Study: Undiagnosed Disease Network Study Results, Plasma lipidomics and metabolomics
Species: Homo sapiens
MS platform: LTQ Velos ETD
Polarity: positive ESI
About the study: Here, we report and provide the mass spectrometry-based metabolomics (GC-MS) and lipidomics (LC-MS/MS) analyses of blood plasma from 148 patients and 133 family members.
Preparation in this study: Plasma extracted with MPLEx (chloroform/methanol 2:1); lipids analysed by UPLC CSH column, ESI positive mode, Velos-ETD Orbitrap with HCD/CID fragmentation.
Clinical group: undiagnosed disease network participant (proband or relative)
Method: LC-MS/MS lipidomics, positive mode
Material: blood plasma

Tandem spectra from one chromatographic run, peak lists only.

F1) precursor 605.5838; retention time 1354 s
m/z (Th)     I(rel)
299.255      789
300.248      29
345.407      50
346.335      704
569.608      63
570.541      1000
586.887      23
587.882      58
588.533      819

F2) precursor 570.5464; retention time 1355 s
m/z (Th)     I(rel)
121.025      35
123.016      60
125.092      34
134.995      118
137.025      58
149.071      64
151.071      37
158.100      33
207.148      52
225.113      466
253.266      41
254.230      270
271.263      95
272.226      1000
299.180      392
328.264      159
496.450      96
553.342      45

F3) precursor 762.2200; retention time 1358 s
m/z (Th)     I(rel)
184.058      530
185.091      47
281.036      242
282.040      214
283.112      316
284.198      86
342.992      59
357.180      73
430.011      62
431.069      221
432.067      113
433.153      73
504.101      71
505.085      250
506.083      173
507.100      254
638.550      1000
744.878      52

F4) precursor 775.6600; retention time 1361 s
m/z (Th)     I(rel)
184.026      1000
184.997      222
185.978      76
650.544      10
651.629      13
756.700      47
757.623      160

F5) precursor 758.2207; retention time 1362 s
m/z (Th)     I(rel)
147.066      146
149.045      641
167.056      93
184.073      275
207.032      75
221.084      495
225.043      326
239.095      154
281.051      1000
285.010      110
299.062      767
326.966      111
341.018      664
344.977      159
355.070      465
359.029      509
415.037      597
429.089      183

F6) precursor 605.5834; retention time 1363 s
m/z (Th)     I(rel)
151.140      10
264.241      38
265.287      46
299.229      781
300.220      42
346.289      668
545.580      20
547.443      17
561.539      12
569.554      70
570.539      1000
575.557      12
587.482      203
588.514      847

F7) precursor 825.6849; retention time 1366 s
m/z (Th)     I(rel)
183.969      1000
184.936      19
642.459      38
765.536      75
766.487      369
795.418      12
796.170      17
807.557      233
808.229      12
816.868      11

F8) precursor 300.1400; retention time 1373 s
m/z (Th)     I(rel)
79.076       32
83.052       62
90.030       44
134.945      50
165.145      76
177.051      31
208.098      61
213.932      102
218.251      42
222.249      30
240.085      76
242.025      83
258.970      214
264.090      248
271.108      80
272.301      120
282.339      1000
283.204      748

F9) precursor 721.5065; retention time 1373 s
m/z (Th)     I(rel)
123.041      466
126.897      263
162.868      279
179.091      207
184.073      1000
197.079      256
200.001      211
274.886      235
280.989      250
284.314      249
313.278      301
365.003      333
412.311      271
469.103      312
601.805      232
605.376      357

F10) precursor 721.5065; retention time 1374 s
m/z (Th)     I(rel)
183.987      116
573.452      124
603.358      108
623.387      144
633.300      113
643.480      194
658.449      107
660.484      233
661.377      891
675.512      221
685.544      149
686.661      367
691.488      151
692.610      128
694.570      151
702.553      340
703.531      1000
704.439      432

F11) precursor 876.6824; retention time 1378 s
m/z (Th)     I(rel)
183.986      1000
590.535      49
637.402      11
638.411      12
692.513      113
693.498      127
816.520      40
817.503      20
857.658      12
858.571      18

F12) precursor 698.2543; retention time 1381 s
m/z (Th)     I(rel)
147.066      130
149.045      474
167.055      61
207.032      192
209.012      44
221.084      1000
225.043      643
227.022      13
239.095      315
281.051      386
285.009      20
295.103      325
299.062      307
313.114      37
341.018      22
355.070      97
359.029      18
369.122      137

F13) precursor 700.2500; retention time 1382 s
m/z (Th)     I(rel)
147.065      156
149.045      605
207.032      169
221.084      1000
222.085      249
223.081      326
225.043      630
226.043      145
227.039      198
239.095      314
281.051      321
282.051      148
283.049      187
295.103      232
296.104      110
297.100      175
299.062      212
301.059      152

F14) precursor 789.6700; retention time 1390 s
m/z (Th)     I(rel)
184.005      1000
184.993      204
185.990      50
770.594      157
771.592      112

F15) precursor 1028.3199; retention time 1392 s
m/z (Th)     I(rel)
149.044      13
163.061      39
179.149      13
207.068      17
221.084      13
223.064      55
225.042      24
237.079      1000
238.080      203
239.076      137
281.048      15
282.816      12
301.355      11
311.097      59
324.349      13
549.813      12
651.946      12
930.979      11

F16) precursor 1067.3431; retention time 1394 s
m/z (Th)     I(rel)
439.784      32
612.493      23
693.378      13
730.528      23
793.704      16
821.518      16
835.699      24
899.388      142
909.620      20
955.405      414
996.963      17
1006.012     44
1011.456     1000
1012.906     30
1025.568     14
1036.881     20
1049.023     53
1049.789     24

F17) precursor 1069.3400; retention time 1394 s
m/z (Th)     I(rel)
365.182      96
485.268      159
657.362      55
817.748      44
911.807      46
936.063      119
943.928      110
956.454      357
957.489      230
1009.695     308
1011.810     215
1012.630     760
1013.567     1000
1016.051     127
1032.829     221
1051.034     296
1051.834     274
1052.986     75

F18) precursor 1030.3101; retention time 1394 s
m/z (Th)     I(rel)
163.061      38
200.899      25
221.274      26
223.065      48
237.080      1000
238.080      387
239.076      410
240.078      76
311.094      27
312.101      33
394.313      23
630.485      24
694.575      27
725.212      25
781.665      23
782.749      27
831.760      27
863.165      27

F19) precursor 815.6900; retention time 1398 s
m/z (Th)     I(rel)
184.009      1000
184.993      309
185.991      94
738.289      11
796.578      26
797.617      386
798.611      18
815.692      43

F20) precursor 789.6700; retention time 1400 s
m/z (Th)     I(rel)
183.995      1000
184.981      209
186.053      66
770.771      52
771.600      176

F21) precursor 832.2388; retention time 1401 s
m/z (Th)     I(rel)
147.066      83
149.045      330
184.073      63
221.085      462
225.043      174
239.095      152
266.999      88
281.051      451
285.010      207
299.062      329
326.966      52
341.018      243
344.976      81
355.070      1000
359.029      189
400.985      117
415.037      246
429.089      65

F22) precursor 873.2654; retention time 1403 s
m/z (Th)     I(rel)
104.107      110
146.982      175
184.073      328
265.761      97
287.765      110
309.277      438
524.024      104
547.395      131
596.250      97
605.810      95
692.533      374
693.546      187
708.361      116
813.490      319
814.478      219
839.432      116
854.590      1000
855.597      588

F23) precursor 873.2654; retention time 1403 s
m/z (Th)     I(rel)
309.260      121
630.662      67
637.380      56
689.395      108
689.997      57
692.520      115
710.531      255
711.604      95
812.681      172
813.518      854
814.528      544
826.703      101
827.559      81
835.666      211
843.591      67
854.530      1000
855.608      613
856.499      107

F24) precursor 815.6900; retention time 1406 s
m/z (Th)     I(rel)
184.013      1000
185.065      172
186.153      62
796.648      41
797.677      273
798.601      18

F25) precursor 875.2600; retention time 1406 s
m/z (Th)     I(rel)
92.909       38
96.983       34
104.106      35
146.982      42
184.073      479
364.689      35
536.776      37
562.526      36
692.540      1000

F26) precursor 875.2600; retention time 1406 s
m/z (Th)     I(rel)
183.930      35
479.269      19
639.191      83
692.445      1000
693.296      12
694.613      38
695.361      19
713.757      27
746.991      25
815.518      152
816.506      122
835.581      75
836.675      14
837.740      13
845.201      18
856.715      131
857.629      80
866.410      13

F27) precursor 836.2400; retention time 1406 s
m/z (Th)     I(rel)
146.982      125
149.045      25
221.084      21
223.080      11
281.052      19
282.053      12
283.048      18
299.062      14
355.070      21
356.070      16
357.068      37
358.068      17
612.607      20
630.618      19
652.601      1000
653.604      251
776.594      406
777.596      113

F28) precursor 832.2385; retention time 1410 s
m/z (Th)     I(rel)
147.066      78
149.045      323
184.073      134
221.084      443
225.043      191
239.095      164
266.999      110
281.051      441
285.010      224
299.062      368
326.966      59
341.018      245
344.976      83
355.070      1000
359.029      209
400.984      118
415.037      259
429.089      72

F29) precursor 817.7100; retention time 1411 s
m/z (Th)     I(rel)
183.982      1000
184.991      319
186.041      117
757.559      20
758.613      12
760.746      11
761.604      48
798.588      35
799.599      163
800.587      25

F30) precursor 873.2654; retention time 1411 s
m/z (Th)     I(rel)
309.288      184
641.724      75
689.626      130
690.554      177
693.600      126
710.445      176
711.527      181
812.070      81
812.784      334
813.555      515
814.559      318
826.670      164
827.542      73
837.720      155
842.749      59
854.617      1000
855.611      725
856.448      102

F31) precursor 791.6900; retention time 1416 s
m/z (Th)     I(rel)
184.003      1000
185.000      244
185.985      85
666.573      281
667.567      370
668.612      18
731.499      13
761.529      38
772.735      43
773.629      96
774.570      19

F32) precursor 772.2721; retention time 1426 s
m/z (Th)     I(rel)
147.066      120
149.045      439
167.056      63
207.032      167
209.012      39
221.085      1000
225.043      568
239.095      321
281.051      365
285.010      22
295.103      242
299.062      281
313.114      26
341.018      21
355.070      111
359.030      15
369.122      112
515.372      18

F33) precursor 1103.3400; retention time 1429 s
m/z (Th)     I(rel)
111.977      16
163.061      39
198.881      14
207.068      51
223.063      70
225.043      33
237.079      1000
238.080      315
239.076      219
240.077      47
311.099      27
312.098      33
359.927      14
478.938      15
510.655      15
580.843      14
807.733      17
948.993      18

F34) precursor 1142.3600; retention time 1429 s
m/z (Th)     I(rel)
406.133      369
442.403      343
547.302      557
797.214      372
807.641      1000
821.638      476
835.688      350
861.876      463
904.208      634
981.137      781
984.801      485
1001.525     345
1006.551     343
1014.219     464
1057.749     325
1074.594     580
1105.964     364
1124.039     347

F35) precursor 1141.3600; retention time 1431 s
m/z (Th)     I(rel)
490.322      156
571.439      115
748.508      146
820.678      153
867.837      307
900.635      147
919.564      247
926.856      122
958.876      175
1020.758     157
1047.615     119
1048.217     168
1081.980     338
1090.841     238
1104.628     128
1108.603     145
1110.388     126
1123.587     1000

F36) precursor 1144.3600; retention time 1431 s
m/z (Th)     I(rel)
387.244      113
741.850      149
764.645      215
765.715      248
809.087      211
823.671      1000
824.824      874
842.455      125
859.439      130
901.927      131
982.862      205
1062.848     117
1084.162     151
1085.847     425
1087.604     178
1106.512     151
1112.709     152
1125.829     180

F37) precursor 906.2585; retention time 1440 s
m/z (Th)     I(rel)
147.066      126
149.045      437
184.073      206
207.032      112
221.084      692
225.043      378
239.095      192
266.999      119
281.051      487
285.010      283
299.062      352
326.966      69
341.018      773
355.070      1000
359.029      640
400.984      188
415.037      202
429.088      312

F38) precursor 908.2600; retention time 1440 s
m/z (Th)     I(rel)
149.045      754
221.084      978
225.043      559
239.095      340
281.051      605
285.010      360
299.061      496
341.017      813
342.017      411
343.016      433
355.070      1000
356.070      463
357.068      536
359.029      697
360.030      310
361.026      372
429.089      281
431.087      246

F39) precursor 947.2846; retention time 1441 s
m/z (Th)     I(rel)
575.471      220
782.581      249
809.763      314
811.636      222
815.724      227
822.559      212
827.393      250
868.863      240
879.418      252
883.680      274
887.619      306
889.614      574
910.682      219
928.683      1000
929.798      766
930.599      461
931.695      341
939.147      409

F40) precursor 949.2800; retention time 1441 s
m/z (Th)     I(rel)
300.154      239
361.242      334
557.602      182
674.194      216
709.273      166
818.687      189
856.103      167
867.795      203
889.129      649
891.085      157
895.870      195
911.938      158
912.854      314
913.866      378
915.692      205
920.688      165
931.675      1000
932.694      553

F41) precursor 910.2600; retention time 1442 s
m/z (Th)     I(rel)
149.045      868
221.084      861
222.085      379
223.081      404
225.043      562
281.051      561
282.051      340
283.048      513
299.062      361
301.059      373
341.018      495
342.018      433
343.015      842
355.070      687
356.071      554
357.068      1000
359.030      518
361.026      606

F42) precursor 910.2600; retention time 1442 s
m/z (Th)     I(rel)
268.943      114
283.035      96
340.935      156
341.983      117
342.944      256
343.917      98
355.071      341
356.022      270
356.978      413
357.943      180
358.954      100
428.995      404
429.984      523
430.993      1000
431.982      440
433.064      314
825.658      113
893.111      195

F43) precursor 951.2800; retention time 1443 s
m/z (Th)     I(rel)
537.496      166
548.523      954
549.547      407
645.803      502
761.460      203
850.615      264
865.767      341
866.841      661
883.366      304
890.677      333
891.658      702
892.582      394
893.911      249
912.656      233
913.614      195
915.826      620
932.679      1000
933.796      912

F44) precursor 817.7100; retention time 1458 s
m/z (Th)     I(rel)
183.966      1000
184.978      317
185.981      101
799.613      345
800.563      15

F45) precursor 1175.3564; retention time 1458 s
m/z (Th)     I(rel)
160.074      57
223.064      102
237.079      1000
238.079      154
275.842      71
305.272      58
334.117      58
346.388      75
620.938      79
641.907      57
790.765      82
804.347      73
816.063      72
834.934      70
1062.383     76

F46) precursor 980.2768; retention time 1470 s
m/z (Th)     I(rel)
147.066      199
149.045      731
207.032      165
221.084      853
225.043      590
239.095      286
266.999      160
281.051      1000
285.010      336
299.062      726
326.966      121
341.018      906
344.977      185
355.070      793
359.029      714
400.985      196
415.037      432
429.088      191

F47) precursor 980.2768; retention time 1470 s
m/z (Th)     I(rel)
221.159      60
248.981      53
265.044      62
266.937      103
281.048      821
285.026      34
299.035      157
325.003      87
326.937      38
341.018      425
355.067      562
358.960      73
369.102      36
415.051      142
428.339      52
429.092      1000
503.071      801
963.117      41

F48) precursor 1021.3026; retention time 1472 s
m/z (Th)     I(rel)
429.278      182
498.604      137
645.668      136
741.621      171
838.725      269
869.878      375
876.789      176
888.517      245
889.683      137
897.423      328
907.976      174
917.697      159
961.836      1000
962.682      351
985.616      138
991.480      148
1003.036     431
1003.708     543

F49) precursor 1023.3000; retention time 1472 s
m/z (Th)     I(rel)
380.221      290
635.505      316
721.674      320
841.187      326
853.070      239
896.509      278
902.578      277
909.750      300
911.983      567
925.769      333
935.924      269
962.168      534
963.943      413
965.851      412
981.072      966
985.800      347
1005.069     784
1005.956     1000

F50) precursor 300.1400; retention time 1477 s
m/z (Th)     I(rel)
80.995       124
111.098      201
136.058      119
140.016      78
149.968      113
167.182      133
168.101      68
196.089      125
202.233      85
213.107      94
224.111      76
224.931      171
239.990      308
258.938      73
259.768      173
272.251      94
282.324      799
283.201      1000

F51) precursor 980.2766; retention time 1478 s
m/z (Th)     I(rel)
147.066      162
149.045      888
207.032      169
221.084      936
225.043      684
239.095      325
266.998      148
281.051      1000
285.009      325
299.061      798
341.017      907
344.974      129
355.070      924
359.029      723
400.984      181
415.036      468
429.087      244
475.000      91

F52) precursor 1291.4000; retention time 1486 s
m/z (Th)     I(rel)
547.233      421
827.771      456
863.733      303
955.800      444
965.610      329
970.958      331
983.435      330
1025.797     258
1154.860     836
1159.235     898
1210.643     361
1232.288     410
1233.788     285
1234.811     316
1246.117     321
1259.000     438
1273.330     1000
1273.980     584

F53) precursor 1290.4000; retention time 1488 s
m/z (Th)     I(rel)
545.441      202
578.023      175
787.761      250
869.896      351
1091.014     192
1152.057     197
1161.951     212
1171.829     254
1186.237     177
1229.932     576
1230.677     178
1238.849     222
1241.883     209
1244.576     319
1245.552     227
1257.949     206
1271.815     482
1272.725     1000

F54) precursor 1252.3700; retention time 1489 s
m/z (Th)     I(rel)
681.444      15
844.635      15
902.703      26
905.323      16
906.742      15
978.443      26
979.263      19
980.485      19
981.237      83
1189.233     24
1191.934     17
1201.551     62
1203.143     1000
1204.128     26
1207.160     15
1216.825     14
1234.334     46
1234.939     13

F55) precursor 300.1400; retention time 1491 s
m/z (Th)     I(rel)
86.042       91
93.063       50
106.051      76
109.014      93
135.164      96
141.116      53
191.219      52
192.819      305
197.910      63
238.969      36
240.151      189
241.249      185
245.041      48
264.212      93
270.222      178
282.062      769
283.174      1000

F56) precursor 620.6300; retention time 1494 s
m/z (Th)     I(rel)
250.174      93
251.187      91
252.212      34
253.266      19
264.210      530
265.204      560
266.197      273
282.198      72
283.193      67
284.201      45
354.370      64
355.283      55
356.353      15
589.556      144
590.620      106
601.563      984
602.540      1000
603.248      24

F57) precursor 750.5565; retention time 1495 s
m/z (Th)     I(rel)
494.426      114
582.342      114
608.561      125
613.582      135
626.533      209
663.448      184
672.618      125
687.731      120
689.814      270
690.565      499
691.485      158
692.420      200
703.489      112
714.519      287
715.581      446
731.537      552
732.594      1000
733.637      444

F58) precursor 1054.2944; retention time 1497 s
m/z (Th)     I(rel)
149.045      840
221.084      1000
222.085      216
225.043      600
239.095      322
281.051      904
282.051      330
285.010      392
299.062      716
300.062      223
341.017      658
342.019      256
355.070      957
356.071      434
359.029      541
400.984      232
415.037      304
416.036      230

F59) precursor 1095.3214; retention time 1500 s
m/z (Th)     I(rel)
388.201      87
749.682      95
896.660      111
913.419      91
923.834      90
952.112      137
996.380      83
1035.951     135
1036.958     205
1037.863     153
1038.477     86
1047.473     161
1050.962     276
1060.777     104
1075.816     276
1077.774     1000
1078.779     458
1079.745     250

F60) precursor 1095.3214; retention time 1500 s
m/z (Th)     I(rel)
597.468      190
665.620      238
745.466      203
750.525      211
785.566      162
853.476      151
904.970      187
905.741      222
996.196      152
1027.771     169
1033.937     175
1035.590     175
1049.574     232
1074.715     156
1075.850     207
1076.994     1000
1077.920     478
1087.068     223

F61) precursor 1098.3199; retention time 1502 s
m/z (Th)     I(rel)
357.148      373
763.692      511
791.857      120
842.683      119
853.808      177
965.890      199
977.905      229
978.868      232
1037.826     502
1039.672     163
1052.811     343
1061.359     137
1062.847     170
1069.991     157
1075.965     143
1077.035     225
1079.891     1000
1080.673     585

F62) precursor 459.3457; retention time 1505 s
m/z (Th)     I(rel)
109.118      29
111.055      24
123.101      49
127.966      31
128.981      194
137.100      21
147.001      1000
157.099      26
185.116      68
203.165      26
239.139      190
313.300      87
399.319      28
403.164      198
417.221      20
418.149      37
441.274      59
442.201      26

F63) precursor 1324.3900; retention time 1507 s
m/z (Th)     I(rel)
608.167      20
681.231      14
683.209      14
757.089      13
830.543      19
976.773      18
978.525      18
979.203      19
1051.204     28
1052.237     49
1053.231     146
1127.134     18
1249.992     12
1261.246     16
1273.456     63
1274.594     304
1275.227     1000
1306.394     18

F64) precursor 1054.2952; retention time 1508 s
m/z (Th)     I(rel)
147.066      121
149.045      664
207.032      130
221.084      726
225.043      476
239.095      301
266.998      167
281.051      854
285.009      347
299.061      586
326.966      103
341.018      552
344.976      145
355.070      1000
359.028      511
400.983      180
415.037      323
429.089      144

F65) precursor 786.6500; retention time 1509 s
m/z (Th)     I(rel)
91.054       24
95.085       26
129.070      27
147.080      257
148.084      103
184.073      1000
465.398      18
483.346      55
484.350      141
485.354      122
486.364      29
487.374      70
488.381      150
489.386      143
599.504      21
603.528      25
604.539      85
605.541      193

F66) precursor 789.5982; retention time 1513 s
m/z (Th)     I(rel)
95.085       7
109.101      6
147.080      54
184.073      53
187.073      9
263.236      6
483.347      69
485.363      11
487.378      73
505.328      141
507.344      12
509.360      128
603.535      86
625.516      88
789.599      1000

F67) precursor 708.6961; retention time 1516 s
m/z (Th)     I(rel)
281.274      84
409.337      132
411.397      144
435.355      142
502.492      84
523.530      124
549.614      99
551.564      103
603.604      74
632.482      969
649.359      129
650.711      1000
652.158      103
673.678      295
689.803      75
690.548      659
691.462      383
699.558      75

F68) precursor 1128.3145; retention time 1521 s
m/z (Th)     I(rel)
149.045      848
221.084      1000
222.085      206
225.043      746
239.095      314
266.999      257
281.051      872
282.052      265
285.010      504
299.062      661
341.018      787
342.018      321
355.070      820
356.070      361
359.029      564
360.029      278
400.984      260
415.037      239

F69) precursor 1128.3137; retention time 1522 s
m/z (Th)     I(rel)
147.066      178
149.045      729
207.032      185
221.084      954
225.043      614
239.095      338
266.999      209
281.051      856
285.009      423
299.062      673
326.967      129
341.017      853
344.976      170
355.070      1000
359.029      665
400.984      262
415.037      304
429.089      236

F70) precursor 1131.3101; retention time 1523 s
m/z (Th)     I(rel)
149.045      894
221.084      1000
222.085      303
225.043      666
239.095      332
266.999      222
281.051      760
282.051      360
285.010      439
299.061      625
300.061      247
341.018      558
342.018      400
343.015      297
355.070      705
356.071      391
357.068      340
359.029      498

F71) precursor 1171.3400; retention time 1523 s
m/z (Th)     I(rel)
676.732      398
725.552      484
735.300      286
769.454      343
859.431      388
911.315      376
919.667      302
982.954      729
1042.302     591
1048.252     239
1066.872     384
1070.892     227
1110.953     327
1111.898     849
1121.716     366
1135.663     425
1152.690     1000
1153.869     780

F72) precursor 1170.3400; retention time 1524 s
m/z (Th)     I(rel)
647.473      227
714.750      214
810.123      626
826.765      213
938.149      239
938.840      1000
951.246      264
969.257      344
994.460      255
1009.875     422
1064.204     545
1065.221     281
1097.270     250
1109.658     360
1121.451     305
1136.919     374
1151.800     999
1152.789     709

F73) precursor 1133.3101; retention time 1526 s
m/z (Th)     I(rel)
149.045      1000
221.084      931
223.081      349
225.043      867
227.039      392
281.051      682
282.051      402
283.048      482
299.060      470
301.058      415
341.018      418
342.017      416
343.014      535
355.070      461
356.071      411
357.066      550
359.029      407
361.025      480

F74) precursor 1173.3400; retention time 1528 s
m/z (Th)     I(rel)
561.244      193
839.483      334
852.642      175
878.887      201
911.505      173
989.703      310
1041.797     304
1048.860     193
1052.927     233
1074.142     185
1113.063     270
1129.826     310
1136.771     503
1137.935     356
1143.875     376
1154.827     1000
1155.837     938
1158.300     263
